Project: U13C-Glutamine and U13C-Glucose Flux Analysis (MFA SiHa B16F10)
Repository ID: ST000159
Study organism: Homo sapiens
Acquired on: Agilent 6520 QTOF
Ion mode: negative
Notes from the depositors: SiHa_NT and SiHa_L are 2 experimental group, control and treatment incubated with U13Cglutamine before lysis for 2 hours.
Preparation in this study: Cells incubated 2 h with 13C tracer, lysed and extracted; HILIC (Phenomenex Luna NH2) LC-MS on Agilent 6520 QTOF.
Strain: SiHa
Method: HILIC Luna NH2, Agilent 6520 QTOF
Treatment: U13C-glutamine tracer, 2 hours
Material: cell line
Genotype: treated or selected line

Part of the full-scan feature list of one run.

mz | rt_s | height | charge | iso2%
295.892 | 1278 | 1.0e3 | - | -
236.866 | 1279 | 9.8e2 | - | -
459.311 | 1281 | 9.7e2 | - | -
264.011 | 1282 | 1.3e3 | - | -
288.912 | 1282 | 1.3e3 | - | -
413.872 | 1283 | 1.8e3 | - | -
233.043 | 1283 | 1.6e3 | - | -
428.837 | 1283 | 1.2e3 | - | -
270.928 | 1284 | 2.6e3 | - | -
192.069 | 1285 | 1.1e3 | - | -
491.801 | 1285 | 1.1e3 | - | -
177.037 | 1286 | 1.4e3 | - | -
351.860 | 1286 | 1.4e3 | - | -
230.859 | 1287 | 1.3e3 | - | -
416.267 | 1289 | 1.3e3 | - | -
285.099 | 1290 | 1.5e3 | - | -
260.918 | 1290 | 1.4e3 | - | -
596.796 | 1290 | 1.2e3 | - | -
379.908 | 1290 | 1.1e3 | - | -
198.956 | 1290 | 1.1e3 | - | -
356.996 | 1291 | 1.2e3 | - | -
271.474 | 1291 | 1.0e3 | - | -
176.980 | 1293 | 1.8e3 | - | -
265.004 | 1293 | 9.4e2 | - | -
597.874 | 1293 | 9.3e2 | - | -
543.956 | 1294 | 2.5e3 | 1 | -
581.925 | 1294 | 1.8e3 | - | -
276.929 | 1294 | 9.8e2 | - | -
463.993 | 1295 | 1.9e3 | - | -
452.826 | 1295 | 9.4e2 | - | -
413.873 | 1296 | 2.2e3 | - | -
348.852 | 1296 | 1.4e3 | - | -
356.847 | 1296 | 1.0e3 | - | -
319.889 | 1296 | 1.0e3 | - | -
373.864 | 1296 | 9.7e2 | - | -
559.938 | 1297 | 2.6e3 | 1 | 15
191.020 | 1297 | 1.3e3 | - | -
479.971 | 1298 | 1.5e3 | - | -
356.992 | 1298 | 1.3e3 | - | -
249.022 | 1298 | 1.2e3 | - | -
196.993 | 1298 | 1.1e3 | - | -
276.925 | 1299 | 1.0e3 | - | -
508.808 | 1299 | 9.7e2 | - | -
999.921 | 1300 | 3.2e3 | 1 | -
880.019 | 1300 | 2.9e3 | - | -
691.976 | 1300 | 2.7e3 | - | -
413.855 | 1300 | 2.6e3 | - | -
1030.010 | 1300 | 2.1e3 | - | -
486.673 | 1300 | 1.3e3 | 2 | -
275.105 | 1300 | 1.2e3 | - | -
416.266 | 1300 | 1.1e3 | - | -
288.909 | 1301 | 1.2e3 | - | -
295.889 | 1302 | 1.0e3 | - | -
596.811 | 1303 | 1.4e3 | - | -
193.903 | 1303 | 1.1e3 | - | -
399.863 | 1304 | 2.0e3 | - | -
272.090 | 1304 | 1.6e3 | - | -
264.008 | 1304 | 1.3e3 | - | -
177.033 | 1304 | 1.2e3 | - | -
432.831 | 1305 | 1.6e3 | 1 | -
416.270 | 1305 | 1.4e3 | 1 | -
330.896 | 1306 | 2.1e3 | - | -
308.837 | 1306 | 1.3e3 | - | -
461.289 | 1306 | 9.9e2 | - | -
351.861 | 1306 | 9.4e2 | - | -
275.881 | 1307 | 1.7e3 | - | -
314.880 | 1307 | 1.3e3 | - | -
191.022 | 1307 | 1.1e3 | - | -
198.954 | 1308 | 1.3e3 | - | -
478.834 | 1309 | 1.3e3 | - | -
332.873 | 1310 | 9.7e2 | - | -
254.957 | 1311 | 1.6e3 | - | -
550.766 | 1311 | 1.5e3 | - | -
285.047 | 1311 | 1.4e3 | - | -
271.881 | 1312 | 1.3e3 | - | -
134.970 | 1312 | 1.2e3 | - | -
516.803 | 1312 | 1.2e3 | - | -
551.814 | 1313 | 1.2e3 | - | -
276.928 | 1313 | 1.2e3 | - | -
550.186 | 1315 | 2.5e3 | - | -
330.847 | 1315 | 1.9e3 | - | -
285.096 | 1315 | 1.1e3 | - | -
195.032 | 1316 | 2.1e3 | - | -
254.902 | 1316 | 1.9e3 | - | -
295.890 | 1317 | 1.1e3 | - | -
134.972 | 1318 | 1.6e3 | - | -
613.786 | 1319 | 1.1e3 | - | -
461.289 | 1319 | 1.0e3 | - | -
630.794 | 1319 | 9.6e2 | - | -
254.952 | 1320 | 1.3e3 | - | -
249.017 | 1320 | 1.1e3 | - | -
557.174 | 1321 | 1.4e3 | 2 | -
551.812 | 1321 | 1.3e3 | - | -
432.261 | 1321 | 1.1e3 | - | -
433.294 | 1322 | 1.7e3 | - | -
314.887 | 1322 | 1.3e3 | - | -
285.100 | 1322 | 1.0e3 | - | -
734.773 | 1323 | 9.4e2 | - | -
550.766 | 1324 | 1.5e3 | - | -
174.059 | 1325 | 2.2e3 | - | -
700.794 | 1325 | 9.4e2 | - | -
275.105 | 1326 | 1.2e3 | - | -
595.789 | 1327 | 1.5e3 | - | -
312.985 | 1329 | 1.6e3 | - | -
492.799 | 1329 | 1.4e3 | - | -
475.299 | 1329 | 9.9e2 | - | -
330.898 | 1330 | 2.0e3 | - | -
265.004 | 1330 | 9.5e2 | - | -
177.037 | 1331 | 1.3e3 | - | -
330.848 | 1332 | 2.1e3 | - | -
255.232 | 1332 | 1.0e3 | - | -
373.861 | 1333 | 1.1e3 | - | -
249.019 | 1333 | 1.0e3 | - | -
176.924 | 1334 | 2.7e3 | - | -
150.941 | 1334 | 1.7e3 | - | -
198.952 | 1334 | 9.4e2 | - | -
270.930 | 1335 | 2.3e3 | - | -
340.900 | 1335 | 1.1e3 | - | -
613.784 | 1335 | 1.1e3 | - | -
521.844 | 1335 | 9.5e2 | - | -
174.058 | 1336 | 1.8e3 | - | -
271.093 | 1336 | 9.4e2 | - | -
598.814 | 1336 | 9.4e2 | - | -
551.804 | 1337 | 1.2e3 | - | -
561.807 | 1337 | 9.4e2 | - | -
596.817 | 1338 | 2.1e3 | - | -
276.930 | 1338 | 1.2e3 | - | -
621.826 | 1338 | 1.1e3 | - | -
340.896 | 1338 | 9.8e2 | - | -
275.109 | 1338 | 9.8e2 | - | -
295.887 | 1340 | 9.9e2 | - | -
447.271 | 1341 | 1.0e3 | - | -
208.070 | 1341 | 1.0e3 | - | -
286.912 | 1342 | 1.6e3 | - | -
308.836 | 1344 | 1.2e3 | - | -
288.911 | 1344 | 9.9e2 | - | -
356.848 | 1345 | 1.0e3 | - | -
176.926 | 1346 | 3.0e3 | - | -
314.888 | 1347 | 1.3e3 | - | -
319.888 | 1347 | 1.3e3 | - | -
193.052 | 1347 | 1.1e3 | - | -
544.852 | 1347 | 1.0e3 | - | -
478.838 | 1349 | 1.4e3 | - | -
538.800 | 1349 | 9.6e2 | - | -
491.805 | 1350 | 1.3e3 | - | -
551.814 | 1351 | 1.4e3 | - | -
552.199 | 1351 | 1.0e3 | - | -
454.834 | 1351 | 9.6e2 | - | -
285.046 | 1352 | 1.6e3 | - | -
561.816 | 1352 | 1.1e3 | - | -
408.820 | 1352 | 1.0e3 | - | -
416.267 | 1352 | 9.8e2 | - | -
296.879 | 1352 | 9.7e2 | - | -
254.958 | 1353 | 1.7e3 | - | -
332.879 | 1353 | 1.2e3 | - | -
313.893 | 1353 | 1.0e3 | - | -
177.036 | 1353 | 9.4e2 | - | -
551.697 | 1354 | 2.8e3 | - | -
376.854 | 1354 | 1.1e3 | - | -
348.858 | 1355 | 1.5e3 | - | -
614.705 | 1355 | 1.0e3 | - | -
319.886 | 1356 | 1.6e3 | - | -
264.008 | 1356 | 1.1e3 | - | -
356.994 | 1357 | 1.7e3 | - | -
408.826 | 1357 | 1.2e3 | - | -
1103.390 | 1357 | 9.4e2 | - | -
275.105 | 1358 | 1.2e3 | - | -
191.020 | 1359 | 9.3e2 | - | -
254.907 | 1361 | 2.2e3 | - | -
208.070 | 1362 | 1.3e3 | - | -
408.832 | 1363 | 1.2e3 | - | -
350.860 | 1366 | 2.2e3 | - | -
459.830 | 1366 | 1.3e3 | 1 | -
248.871 | 1366 | 9.7e2 | - | -
614.776 | 1366 | 9.6e2 | - | -
434.971 | 1367 | 1.3e3 | - | -
176.976 | 1367 | 1.2e3 | - | -
188.904 | 1367 | 1.0e3 | - | -
275.108 | 1368 | 1.2e3 | - | -
593.779 | 1368 | 9.9e2 | - | -
674.786 | 1368 | 9.5e2 | - | -
562.819 | 1370 | 9.8e2 | - | -
417.872 | 1370 | 9.7e2 | - | -
265.006 | 1370 | 9.7e2 | - | -
157.123 | 1370 | 9.4e2 | - | -
595.791 | 1371 | 1.6e3 | - | -
340.895 | 1371 | 1.5e3 | - | -
320.889 | 1372 | 9.7e2 | - | -
175.956 | 1373 | 1.2e3 | - | -
276.928 | 1373 | 1.1e3 | - | -
319.889 | 1374 | 1.5e3 | - | -
452.826 | 1376 | 1.1e3 | - | -
312.984 | 1377 | 1.5e3 | - | -
613.789 | 1377 | 1.2e3 | - | -
432.832 | 1379 | 1.6e3 | - | -
275.105 | 1379 | 1.3e3 | - | -
438.882 | 1379 | 9.8e2 | - | -
253.020 | 1380 | 1.7e3 | - | -
314.880 | 1380 | 1.5e3 | - | -
443.867 | 1380 | 1.1e3 | - | -
